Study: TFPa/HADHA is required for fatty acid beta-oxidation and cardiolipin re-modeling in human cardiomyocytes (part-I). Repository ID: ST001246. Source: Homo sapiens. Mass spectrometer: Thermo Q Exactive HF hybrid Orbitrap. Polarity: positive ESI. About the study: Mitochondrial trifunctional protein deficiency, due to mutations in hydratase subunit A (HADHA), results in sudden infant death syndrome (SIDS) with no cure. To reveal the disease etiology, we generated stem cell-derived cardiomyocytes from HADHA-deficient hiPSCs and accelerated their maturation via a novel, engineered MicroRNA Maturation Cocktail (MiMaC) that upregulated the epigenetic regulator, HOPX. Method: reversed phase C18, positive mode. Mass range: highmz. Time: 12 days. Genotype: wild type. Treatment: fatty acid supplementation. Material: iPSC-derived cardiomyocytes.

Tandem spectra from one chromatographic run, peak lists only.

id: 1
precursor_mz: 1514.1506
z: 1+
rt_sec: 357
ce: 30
mass_to_charge: [184.0733, 762.6002, 86.0965, 124.9999]
ab: [100, 26, 7, 3]

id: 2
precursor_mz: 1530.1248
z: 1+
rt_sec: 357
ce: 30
mass_to_charge: [361.2738, 387.2888, 392.2915, 184.0737, 362.2760, 388.2951, 79.0543, 81.0698, 91.0545, 93.0697, 95.0854, 393.2951, 119.0856, 133.1012, 107.0855, 294.3159, 638.5520, 135.1169, 105.0701, 304.1912, 304.2314, 418.3089]
ab: [100, 94, 79, 46, 39, 30, 30, 28, 27, 27, 22, 22, 21, 18, 18, 16, 15, 14, 13, 10, 9, 9]

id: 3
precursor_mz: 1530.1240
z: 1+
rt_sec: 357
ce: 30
mass_to_charge: [387.2892, 361.2732, 392.2921, 184.0737, 95.0856, 93.0700, 81.0697, 119.0857, 79.0542, 294.3152, 105.0700, 91.0542, 107.0853, 121.1012, 304.1998, 418.3065, 611.5377, 637.5525, 109.1009, 133.1012, 307.3004, 203.1796]
ab: [100, 91, 81, 34, 27, 25, 23, 18, 18, 18, 17, 17, 15, 15, 14, 13, 13, 13, 12, 11, 11, 6]

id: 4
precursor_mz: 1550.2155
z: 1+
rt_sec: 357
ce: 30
mass_to_charge: [184.0734, 788.6138, 762.6016, 86.0964, 1550.2124, 124.9999]
ab: [100, 12, 11, 11, 9, 5]

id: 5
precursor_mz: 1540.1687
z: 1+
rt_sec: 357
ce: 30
mass_to_charge: [184.0734, 788.6159, 789.6195, 86.0964, 185.0767, 762.5983, 763.6062, 124.9998, 304.2119]
ab: [100, 10, 9, 6, 6, 6, 6, 3, 3]

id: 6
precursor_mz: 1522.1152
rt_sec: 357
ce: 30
mass_to_charge: [184.0733, 629.5487, 86.0967, 124.9996, 361.2719, 185.0761, 304.2261, 392.2924, 762.5955, 81.0700, 95.0855]
ab: [100, 18, 11, 6, 5, 5, 5, 2, 2, 2, 2]

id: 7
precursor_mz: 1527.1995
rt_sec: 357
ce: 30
mass_to_charge: [184.0734, 185.0769, 775.5408, 774.5402, 86.0964, 1527.2120, 164.0083, 764.6082, 763.6003, 120.9662, 304.2063, 186.0775, 125.0003, 731.4935, 732.5021, 634.5226, 762.5945, 633.5191]
ab: [100, 19, 15, 15, 11, 7, 7, 7, 7, 6, 5, 5, 5, 5, 5, 4, 3, 2]

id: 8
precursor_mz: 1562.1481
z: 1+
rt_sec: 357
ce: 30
mass_to_charge: [146.9817, 810.5985, 784.5842, 184.0735, 86.0965, 304.2086, 627.5278, 751.5157, 710.9662, 605.5519, 1281.7043, 725.5059, 95.0855, 765.1802, 579.5269, 777.5071, 76.2688]
ab: [100, 96, 64, 59, 45, 30, 25, 14, 10, 10, 9, 8, 7, 7, 6, 6, 6]

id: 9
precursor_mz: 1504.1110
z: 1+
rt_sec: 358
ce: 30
mass_to_charge: [361.2737, 392.2922, 81.0699, 95.0855, 294.3167, 611.5388, 119.0853, 79.0542, 93.0697, 203.1794, 307.2992, 105.0697, 121.1010, 97.0646, 91.0541, 304.2216, 752.5531, 133.1012, 107.0853, 129.0543, 109.1013, 269.2259]
ab: [100, 51, 13, 13, 12, 12, 12, 10, 10, 10, 10, 9, 9, 9, 8, 8, 8, 7, 6, 5, 4, 4]

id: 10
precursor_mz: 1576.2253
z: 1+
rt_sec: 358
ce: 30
mass_to_charge: [184.0733, 788.6153, 86.0964, 1576.2184, 124.9997, 304.2085, 185.0765]
ab: [100, 18, 10, 7, 5, 3, 3]

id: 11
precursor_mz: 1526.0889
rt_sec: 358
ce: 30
mass_to_charge: [184.0734, 86.0965, 185.0770, 763.6037, 764.6084, 124.9998, 762.6034, 774.5427]
ab: [100, 12, 12, 9, 6, 6, 5, 5]

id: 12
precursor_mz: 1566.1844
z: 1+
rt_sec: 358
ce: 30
mass_to_charge: [184.0735, 788.6191, 86.0968, 304.2268, 125.0001, 712.4771, 146.9821, 92.7975, 185.0769, 116.6844, 1057.3052, 332.3237, 784.5862, 381.9128, 96.1301, 90.9590, 158.4621]
ab: [100, 15, 14, 8, 3, 3, 3, 2, 2, 2, 2, 2, 2, 2, 2, 2, 2]

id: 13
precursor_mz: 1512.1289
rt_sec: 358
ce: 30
mass_to_charge: [784.5817, 146.9818, 184.0729, 725.5067, 86.0965, 601.5160, 304.1939, 304.2341, 579.5330, 736.0079, 810.5943, 712.8138, 784.4254, 81.0697, 259.1805, 79.4553, 192.8970, 501.3545, 1030.2194, 109.7843, 204.3773, 296.8432]
ab: [100, 52, 33, 28, 23, 22, 15, 8, 7, 5, 5, 5, 5, 4, 4, 4, 4, 4, 4, 4, 3, 3]

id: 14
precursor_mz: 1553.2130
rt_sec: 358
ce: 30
mass_to_charge: [184.0734, 185.0773, 86.0966, 1553.2227, 125.0000, 186.0772, 763.5980, 790.6147, 304.1921, 789.6161, 764.6055]
ab: [100, 16, 10, 9, 7, 5, 5, 5, 4, 4, 4]

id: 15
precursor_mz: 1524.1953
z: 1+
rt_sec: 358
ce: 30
mass_to_charge: [184.0734, 762.6011, 86.0965, 1524.1964, 124.9999]
ab: [100, 23, 10, 8, 6]

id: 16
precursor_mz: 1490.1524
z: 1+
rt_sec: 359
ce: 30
mass_to_charge: [184.0734, 762.6018, 86.0965, 304.2235, 788.6117, 710.9817]
ab: [100, 30, 7, 4, 2, 2]

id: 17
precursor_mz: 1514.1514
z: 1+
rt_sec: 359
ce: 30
mass_to_charge: [184.0734, 762.5985, 86.0966, 146.9822, 304.2020, 785.5782, 810.5947, 125.0000]
ab: [100, 18, 9, 8, 7, 5, 4, 4]

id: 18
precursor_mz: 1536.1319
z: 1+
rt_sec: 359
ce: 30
mass_to_charge: [784.5834, 146.9819, 184.0724, 725.5077, 601.5141, 86.0964, 304.2274, 1536.1299, 579.5346, 785.5809, 395.0624, 99.8101, 288.6909, 339.6046, 86.6761, 299.2249, 214.9966, 93.9789, 72.1989, 170.4787]
ab: [100, 55, 30, 26, 25, 21, 14, 6, 5, 5, 4, 4, 4, 4, 4, 4, 4, 4, 4, 4]

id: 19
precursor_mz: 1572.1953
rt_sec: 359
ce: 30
mass_to_charge: [146.9818, 810.5977, 784.5842, 184.0734, 86.0964, 627.5310, 1572.2001, 601.5163, 725.5136, 605.5479, 751.5217, 304.1971, 579.5358, 95.0859, 81.0701, 198.0892, 240.1895, 713.2745, 71.0729, 90.0625, 149.3272, 117.9330]
ab: [100, 56, 51, 46, 42, 30, 21, 21, 20, 18, 16, 14, 12, 6, 5, 5, 4, 3, 3, 3, 3, 3]

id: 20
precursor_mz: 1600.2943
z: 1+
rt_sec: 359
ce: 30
mass_to_charge: [184.0733, 86.0964, 146.9816, 185.0769, 811.5949, 124.9999, 789.6209, 788.6141, 810.5984, 812.6286, 198.0885]
ab: [100, 13, 6, 6, 5, 5, 4, 4, 4, 3, 2]

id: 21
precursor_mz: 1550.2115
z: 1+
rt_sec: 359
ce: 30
mass_to_charge: [184.0734, 788.6169, 86.0965, 762.6006, 1550.2070, 124.9999]
ab: [100, 10, 10, 10, 9, 5]

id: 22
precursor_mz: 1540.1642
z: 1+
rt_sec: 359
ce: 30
mass_to_charge: [184.0734, 788.6132, 86.0965, 146.9814, 811.5972, 124.9998, 810.5967, 304.2177]
ab: [100, 17, 12, 6, 4, 4, 3, 2]

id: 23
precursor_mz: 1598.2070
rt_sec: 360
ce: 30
mass_to_charge: [810.5980, 146.9818, 627.5317, 751.5262, 86.0965, 605.5510, 1598.1982, 184.0738, 198.0891, 304.2239, 802.6271, 71.0729, 90.0626, 95.0855, 810.7743]
ab: [100, 60, 38, 27, 26, 15, 14, 10, 6, 5, 5, 4, 3, 2, 2]

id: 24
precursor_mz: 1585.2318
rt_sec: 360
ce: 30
mass_to_charge: [184.0735, 86.0964, 146.9820, 788.6205, 1585.2183, 789.6208, 810.5981, 185.0766, 797.6234, 125.0002, 796.6294, 304.2157, 811.6027]
ab: [100, 13, 9, 9, 7, 7, 7, 6, 6, 6, 5, 5, 4]

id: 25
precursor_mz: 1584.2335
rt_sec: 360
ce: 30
mass_to_charge: [184.0734, 86.0965, 788.6159, 796.6256, 124.9998, 146.9819, 810.5974, 304.2100]
ab: [100, 12, 11, 8, 5, 5, 5, 2]

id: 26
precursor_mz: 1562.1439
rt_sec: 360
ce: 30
mass_to_charge: [810.5984, 146.9817, 184.0735, 86.0964, 627.5319, 751.5292, 605.5517, 304.2137, 1562.1466, 810.4354, 432.5005, 833.6474, 650.5797, 71.0730, 125.0004, 127.9740, 1507.0199, 375.3372, 628.5356, 510.2090, 79.5226, 105.1997]
ab: [100, 92, 50, 47, 43, 30, 22, 22, 9, 6, 6, 6, 6, 5, 5, 5, 5, 4, 4, 4, 4, 4]

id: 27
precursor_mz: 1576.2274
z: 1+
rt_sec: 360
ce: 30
mass_to_charge: [184.0733, 789.6193, 788.6161, 86.0964, 185.0766, 124.9998]
ab: [100, 12, 12, 10, 6, 6]

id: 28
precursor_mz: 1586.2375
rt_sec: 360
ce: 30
mass_to_charge: [184.0734, 86.0965, 146.9820, 185.0774, 124.9998, 810.5879, 789.6135, 627.5335, 797.6171, 798.6427]
ab: [100, 16, 9, 9, 7, 6, 4, 4, 3, 3]

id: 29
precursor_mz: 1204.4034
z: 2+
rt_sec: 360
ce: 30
mass_to_charge: [810.5983, 146.9818, 811.6030, 627.5339, 751.5253, 86.0965, 605.5516, 628.5339, 752.5274, 1598.1982, 606.5534, 1599.2297, 304.2111, 184.0734, 812.5975, 95.0857, 71.0731, 198.0880, 81.0697, 810.7728, 467.2519, 109.1012]
ab: [100, 89, 46, 44, 36, 34, 17, 17, 13, 8, 8, 8, 7, 6, 5, 5, 3, 3, 3, 3, 2, 2]

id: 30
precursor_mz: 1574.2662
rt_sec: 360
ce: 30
mass_to_charge: [184.0735, 86.0965, 185.0777, 146.9815, 124.9998, 789.6149, 788.6086, 304.2044]
ab: [100, 14, 7, 5, 5, 4, 4, 4]

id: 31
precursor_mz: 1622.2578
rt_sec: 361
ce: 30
mass_to_charge: [184.0735, 146.9821, 650.5857, 810.6019, 834.6541, 86.0964, 833.6484, 651.5886, 774.5856, 775.5776, 811.6058, 627.5327, 304.2227, 751.5237, 1622.2413, 628.5400, 713.0558, 198.0886, 71.0731, 124.9998, 371.0229, 81.6154]
ab: [100, 72, 67, 63, 62, 61, 60, 51, 45, 35, 33, 31, 30, 15, 15, 13, 13, 12, 10, 8, 7, 7]

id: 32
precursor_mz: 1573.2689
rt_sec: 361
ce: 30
mass_to_charge: [184.0734, 86.0965, 146.9819, 788.6154, 125.0000, 785.6606, 810.5984, 811.6108, 304.2265, 104.1070, 784.5775, 71.0731]
ab: [100, 14, 10, 6, 5, 5, 3, 3, 2, 2, 2, 2]

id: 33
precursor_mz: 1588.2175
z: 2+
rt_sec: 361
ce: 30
mass_to_charge: [184.0735, 86.0965, 504.3438, 1588.1969, 810.5945, 198.0893, 506.3567, 146.9820, 304.2192, 811.6034, 1194.3939, 185.0769, 627.5323, 505.3492, 751.5253, 1193.9032, 605.5500, 125.0002, 788.6207, 163.0156, 507.3651, 2627.2781]
ab: [100, 58, 57, 53, 31, 29, 24, 20, 18, 8, 7, 7, 7, 7, 6, 6, 5, 5, 5, 4, 4, 4]

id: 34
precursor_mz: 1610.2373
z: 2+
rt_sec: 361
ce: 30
mass_to_charge: [184.0734, 810.6019, 146.9817, 86.0965, 1610.2356, 627.5288, 788.6066, 304.2125, 822.6214, 811.5969, 833.6447, 650.5833, 751.5182, 198.0877, 1599.1812, 774.5772, 124.9999, 1598.1639, 2969.5208, 834.6555, 605.5449, 917.0113]
ab: [100, 21, 20, 19, 13, 10, 10, 9, 9, 8, 8, 7, 7, 4, 4, 4, 3, 3, 3, 3, 2, 2]

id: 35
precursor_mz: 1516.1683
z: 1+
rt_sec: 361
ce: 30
mass_to_charge: [184.0734, 788.6169, 86.0964, 124.9997, 304.2251]
ab: [100, 30, 7, 3, 2]

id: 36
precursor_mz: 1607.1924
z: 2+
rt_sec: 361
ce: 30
mass_to_charge: [184.0735, 810.6005, 811.6017, 146.9816, 86.0964, 627.5270, 1607.2086, 751.5206, 124.9997, 788.6085, 628.5317, 789.6147, 752.5233, 606.5464, 3209.3835, 711.4261, 605.5538, 1073.3971, 2553.5857, 718.0738, 1078.6573, 1397.0803]
ab: [100, 43, 39, 35, 27, 17, 14, 13, 6, 6, 6, 5, 5, 5, 5, 5, 4, 4, 4, 4, 4, 4]

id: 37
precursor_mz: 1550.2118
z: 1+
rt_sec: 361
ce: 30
mass_to_charge: [184.0734, 86.0965, 788.6130, 762.6013, 1550.2034, 124.9996, 304.1928]
ab: [100, 11, 9, 8, 7, 6, 2]

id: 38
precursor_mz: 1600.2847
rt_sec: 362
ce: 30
mass_to_charge: [184.0734, 86.0965, 146.9817, 811.5975, 810.5978, 812.5994, 628.5357, 125.0000, 185.0768, 788.6149, 627.5320, 752.5299, 789.6196, 751.5233, 71.0731, 198.0882, 629.5454, 606.5555]
ab: [100, 21, 21, 19, 11, 9, 7, 6, 5, 5, 5, 5, 5, 3, 3, 3, 3, 3]

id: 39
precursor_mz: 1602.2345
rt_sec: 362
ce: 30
mass_to_charge: [184.0734, 86.0964, 788.6154, 814.6318, 1602.2389, 124.9998, 146.9818]
ab: [100, 14, 8, 8, 7, 6, 3]

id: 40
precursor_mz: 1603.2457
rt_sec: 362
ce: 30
mass_to_charge: [184.0734, 86.0964, 1603.2333, 125.0000, 185.0769, 788.6172, 815.6323, 814.6335, 789.6164, 810.6011]
ab: [100, 14, 8, 7, 7, 6, 5, 5, 5, 2]

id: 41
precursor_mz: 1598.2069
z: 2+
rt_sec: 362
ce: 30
mass_to_charge: [810.5981, 146.9818, 1598.2064, 627.5324, 751.5245, 86.0965, 605.5496, 198.0890, 184.0737, 802.6353, 71.0732, 467.2502, 90.0618, 95.0849, 81.0693, 90.0690]
ab: [100, 56, 40, 40, 32, 23, 17, 6, 5, 4, 3, 3, 3, 2, 2, 2]

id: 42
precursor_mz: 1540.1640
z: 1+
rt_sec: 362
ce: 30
mass_to_charge: [184.0734, 788.6170, 86.0964, 811.5985, 146.9825, 810.5935, 304.2270, 124.9999, 752.5352, 812.6089]
ab: [100, 26, 11, 9, 8, 6, 4, 3, 2, 2]

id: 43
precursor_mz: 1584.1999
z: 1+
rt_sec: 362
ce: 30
mass_to_charge: [184.0734, 788.6168, 86.0964, 124.9999, 796.6242, 1584.2220]
ab: [100, 20, 10, 5, 3, 2]

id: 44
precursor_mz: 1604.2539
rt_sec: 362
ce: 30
mass_to_charge: [184.0734, 86.0965, 185.0770, 1604.2415, 815.6370, 789.6233, 125.0000, 788.6160, 790.6265, 816.6376, 814.6300, 198.0891, 304.2042, 504.3430]
ab: [100, 15, 10, 9, 6, 6, 6, 4, 3, 3, 3, 3, 2, 2]

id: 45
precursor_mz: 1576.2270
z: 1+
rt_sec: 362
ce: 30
mass_to_charge: [184.0733, 788.6160, 86.0965, 1576.2249, 124.9998]
ab: [100, 24, 9, 8, 4]

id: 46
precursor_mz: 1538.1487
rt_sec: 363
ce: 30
mass_to_charge: [810.5997, 146.9816, 627.5383, 751.5258, 86.0965, 605.5482, 184.0739, 304.2258, 304.1843, 712.9052, 149.0355, 330.4755, 913.5565, 85.1968, 150.1146]
ab: [100, 45, 29, 24, 17, 16, 15, 14, 6, 5, 4, 4, 3, 3, 3]

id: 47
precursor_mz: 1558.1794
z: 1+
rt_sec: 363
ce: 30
mass_to_charge: [184.0733, 788.6179, 86.0965, 304.2104, 124.9997]
ab: [100, 16, 9, 6, 5]

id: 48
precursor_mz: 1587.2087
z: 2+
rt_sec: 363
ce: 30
mass_to_charge: [184.0734, 185.0771, 86.0966, 790.6254, 1587.2092, 789.6184, 788.6138, 504.3424, 506.3592, 125.0002, 304.1998, 791.6174, 186.0777, 198.0888, 810.5910]
ab: [100, 13, 13, 12, 12, 10, 6, 6, 5, 4, 4, 4, 3, 2, 2]

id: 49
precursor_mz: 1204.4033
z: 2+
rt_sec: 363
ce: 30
mass_to_charge: [810.5977, 146.9818, 627.5322, 751.5258, 811.5999, 86.0965, 628.5353, 605.5524, 752.5276, 1599.1820, 606.5538, 304.2188, 184.0735, 1598.1729, 95.0853, 198.0891, 81.0698, 90.0628, 467.2538, 649.0502]
ab: [100, 91, 50, 39, 38, 33, 19, 17, 14, 9, 9, 8, 7, 6, 3, 3, 3, 3, 2, 2]

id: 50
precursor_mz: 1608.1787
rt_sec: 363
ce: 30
mass_to_charge: [184.0735, 146.9817, 811.5999, 86.0965, 810.5977, 812.5979, 628.5350, 304.2036, 752.5272, 606.5525, 629.5314, 751.5169, 627.5269, 605.5544, 753.5284, 71.0730, 81.0702, 124.9998, 504.3478, 85.0997, 713.2951, 607.5540]
ab: [100, 97, 58, 52, 51, 40, 28, 27, 18, 18, 17, 9, 9, 9, 7, 6, 5, 5, 5, 5, 5, 5]

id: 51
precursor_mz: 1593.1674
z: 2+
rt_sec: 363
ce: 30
mass_to_charge: [655.5660, 656.5699, 184.0736, 304.2063, 146.9822, 797.5883, 796.5804, 86.0965, 81.0699, 95.0861, 91.0540, 810.5969, 713.2846, 656.4445, 788.6171, 109.1014, 72.8374, 93.0701, 402.0617, 154.3016, 197.9727, 746.7195]
ab: [100, 90, 49, 17, 12, 11, 11, 10, 10, 9, 5, 5, 5, 4, 4, 3, 3, 3, 3, 3, 3, 3]

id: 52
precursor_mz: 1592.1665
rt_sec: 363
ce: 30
mass_to_charge: [655.5657, 184.0734, 304.1982, 86.0963, 81.0699, 146.9821, 85.1014, 95.0854, 304.2361, 97.1008, 71.0853, 72.8377, 711.0225, 810.5938, 109.1011, 79.0542, 347.6267, 89.7767, 389.2086, 834.5463, 91.0542, 119.0846]
ab: [100, 31, 9, 8, 7, 4, 4, 3, 3, 3, 3, 3, 3, 3, 3, 2, 2, 2, 2, 2, 2, 2]

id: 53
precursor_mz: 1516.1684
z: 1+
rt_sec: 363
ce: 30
mass_to_charge: [184.0734, 788.6205, 86.0963, 304.1934, 124.9998, 304.2332]
ab: [100, 21, 6, 5, 3, 3]

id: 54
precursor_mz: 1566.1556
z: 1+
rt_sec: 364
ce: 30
mass_to_charge: [655.5659, 629.5499, 184.0735, 341.3059, 304.1946, 95.0853, 304.2345, 71.0857, 81.0698, 788.6151, 85.1011, 83.0855, 93.0697, 760.4412, 79.0545, 119.0851, 109.1006, 770.5663, 216.1375, 146.9830, 108.8335, 91.0541]
ab: [100, 65, 31, 20, 8, 5, 5, 5, 4, 4, 4, 4, 3, 3, 3, 3, 3, 3, 3, 2, 2, 2]

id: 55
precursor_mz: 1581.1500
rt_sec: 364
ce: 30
mass_to_charge: [184.0732, 810.5985, 811.6019, 146.9817, 86.0965, 627.5366, 751.5345, 304.2003, 628.5346, 185.0766, 752.5214, 606.5550, 186.0772, 713.4181, 790.6171, 605.5519, 792.6217, 1388.6055, 661.8363, 459.7989, 1118.3229, 543.1543]
ab: [100, 89, 75, 73, 38, 27, 25, 19, 16, 16, 16, 8, 6, 6, 5, 5, 5, 5, 5, 4, 4, 4]

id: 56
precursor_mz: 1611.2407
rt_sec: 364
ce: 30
mass_to_charge: [184.0734, 86.0964, 125.0000, 304.2203, 185.0778, 840.5488, 841.5513, 146.9820, 814.6451, 823.6378, 789.6144]
ab: [100, 13, 9, 6, 6, 3, 3, 3, 2, 2, 2]

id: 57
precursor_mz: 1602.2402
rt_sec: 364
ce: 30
mass_to_charge: [184.0734, 86.0965, 814.6356, 788.6155, 1602.2246, 124.9998, 146.9816, 810.5995, 198.0889]
ab: [100, 13, 11, 9, 7, 5, 4, 3, 2]

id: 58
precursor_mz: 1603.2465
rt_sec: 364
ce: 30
mass_to_charge: [184.0734, 86.0965, 125.0000, 185.0768, 1603.2345, 789.6161, 146.9816, 788.6139, 815.6430, 814.6330, 811.5952]
ab: [100, 14, 7, 7, 7, 5, 5, 4, 4, 4, 2]

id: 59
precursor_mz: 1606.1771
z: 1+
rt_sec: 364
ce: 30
mass_to_charge: [146.9819, 810.5977, 811.6018, 184.0733, 86.0964, 627.5313, 751.5261, 628.5325, 752.5251, 605.5499, 606.5532, 95.0851, 304.2285, 713.2133, 304.1879, 810.4396, 121.1009, 467.2489, 81.0699, 71.0730, 837.6158, 185.0773]
ab: [100, 75, 70, 50, 39, 34, 28, 25, 20, 15, 11, 10, 7, 4, 4, 4, 3, 3, 3, 3, 3, 3]

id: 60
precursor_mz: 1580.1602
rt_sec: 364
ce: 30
mass_to_charge: [184.0733, 810.5983, 146.9817, 86.0965, 627.5331, 751.5230, 185.0762, 186.0770, 605.5459, 791.6174, 790.6118, 304.2228, 789.6149, 71.0730, 125.0002, 788.6147]
ab: [100, 72, 42, 28, 26, 22, 18, 9, 9, 7, 7, 6, 6, 3, 3, 3]

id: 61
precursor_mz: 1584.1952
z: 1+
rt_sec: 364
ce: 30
mass_to_charge: [184.0733, 788.6157, 86.0965, 124.9998]
ab: [100, 26, 8, 4]

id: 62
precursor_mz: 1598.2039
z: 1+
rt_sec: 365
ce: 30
mass_to_charge: [184.0734, 810.5984, 146.9821, 811.5975, 304.2167, 86.0962, 627.5272, 788.6209, 751.5124, 752.5259, 713.4235, 628.5330, 124.9994, 922.4957, 945.8211, 605.5558, 131.0048, 349.6690]
ab: [100, 61, 49, 46, 32, 28, 10, 9, 9, 8, 8, 7, 6, 6, 5, 5, 5, 5]

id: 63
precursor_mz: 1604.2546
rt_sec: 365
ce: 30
mass_to_charge: [184.0734, 86.0964, 185.0765, 146.9816, 124.9999, 815.6313, 789.6126, 304.1981, 810.5974, 788.6101, 790.6190, 814.6226, 816.6281]
ab: [100, 13, 10, 6, 5, 5, 5, 4, 4, 3, 3, 3, 3]
